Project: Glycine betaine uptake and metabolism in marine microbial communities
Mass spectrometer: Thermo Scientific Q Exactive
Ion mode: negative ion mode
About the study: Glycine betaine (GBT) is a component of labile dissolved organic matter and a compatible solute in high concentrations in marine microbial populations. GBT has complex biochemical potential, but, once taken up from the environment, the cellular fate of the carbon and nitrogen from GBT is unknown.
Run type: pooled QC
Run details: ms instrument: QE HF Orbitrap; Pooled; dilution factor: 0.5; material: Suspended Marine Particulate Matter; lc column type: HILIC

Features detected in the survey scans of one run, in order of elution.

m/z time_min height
92.0243 13.38 6.2e5
159.0670 13.38 6.0e5
121.0509 13.38 5.6e5
120.0557 13.38 5.4e5
150.0665 13.38 5.3e5
68.0131 13.38 5.2e5
134.0351 13.38 5.1e5
81.0447 13.38 5.1e5
157.0513 13.38 5.1e5
105.0448 13.38 5.0e5
124.0506 13.38 4.6e5
82.0399 13.38 3.9e5
162.0667 13.38 3.4e5
147.0668 13.38 3.4e5
177.0776 13.38 3.1e5
110.0350 13.38 3.1e5
95.0240 13.38 3.1e5
198.0783 13.38 3.0e5
125.0347 13.38 2.7e5
96.0557 13.38 2.5e5
187.0620 13.38 2.3e5
149.0461 13.38 2.2e5
297.8862 13.38 2.1e5
146.0716 13.38 1.9e5
173.0462 13.38 1.8e5
190.0731 13.38 1.8e5
97.0397 13.38 1.7e5
99.0189 13.38 1.7e5
93.0083 13.38 1.6e5
173.0826 13.38 1.5e5
163.0618 13.40 5.9e5
118.0401 13.40 4.7e5
65.0134 13.40 4.5e5
171.0670 13.40 4.4e5
133.0511 13.40 3.5e5
202.0733 13.40 2.3e5
144.0559 13.40 1.7e5
116.0244 13.40 1.6e5
328.8794 13.40 1.4e5
210.0782 13.41 1.8e5
249.9705 13.41 1.6e5
60.9669 13.43 3.9e5
172.0623 13.44 1.5e5
248.9226 13.44 1.4e5
256.9114 13.46 3.3e5
213.0735 13.46 1.3e5
60.9737 13.49 1.5e5
339.8709 13.49 1.4e5
90.0087 13.51 2.6e5
346.8777 13.51 1.9e5
119.0241 13.51 1.4e5
107.9332 13.52 1.1e5
61.0100 13.54 1.9e5
190.9183 13.54 1.0e5
114.9353 13.56 2.8e5
183.0670 13.56 1.3e5
264.9001 13.57 1.3e5
222.9299 13.59 9.6e4
116.9335 13.60 1.5e5
125.8990 13.60 1.4e5
61.0170 13.62 4.6e5
61.0033 13.62 3.3e5
111.0554 13.62 2.9e5
107.0241 13.62 2.8e5
96.0080 13.62 1.7e5
138.0664 13.62 1.5e5
171.9907 13.63 2.0e5
117.0185 13.63 1.5e5
216.0889 13.63 1.4e5
61.0270 13.65 3.5e5
61.0097 13.65 1.8e5
87.0077 13.65 1.7e5
247.9124 13.65 1.6e5
74.0236 13.65 1.4e5
213.0891 13.65 9.7e4
60.9795 13.66 4.4e5
314.8818 13.70 9.7e4
146.0240 13.70 9.6e4
61.0053 13.73 2.1e5
196.9353 13.74 1.4e5
134.9810 13.74 1.0e5
348.8697 13.76 1.3e5
222.9149 13.77 5.0e5
60.9738 13.77 1.4e5
210.0593 13.77 1.4e5
129.0912 13.77 1.3e5
138.0188 13.77 8.3e4
184.0069 13.79 1.0e5
130.0402 13.80 5.9e5
82.0287 13.80 5.8e5
81.0447 13.80 5.3e5
157.0513 13.80 5.3e5
175.0621 13.80 5.2e5
186.0781 13.80 5.2e5
159.0669 13.80 5.1e5
110.0349 13.80 5.1e5
95.0240 13.80 5.0e5
111.0553 13.80 4.8e5
162.0666 13.80 4.6e5
107.0241 13.80 4.6e5
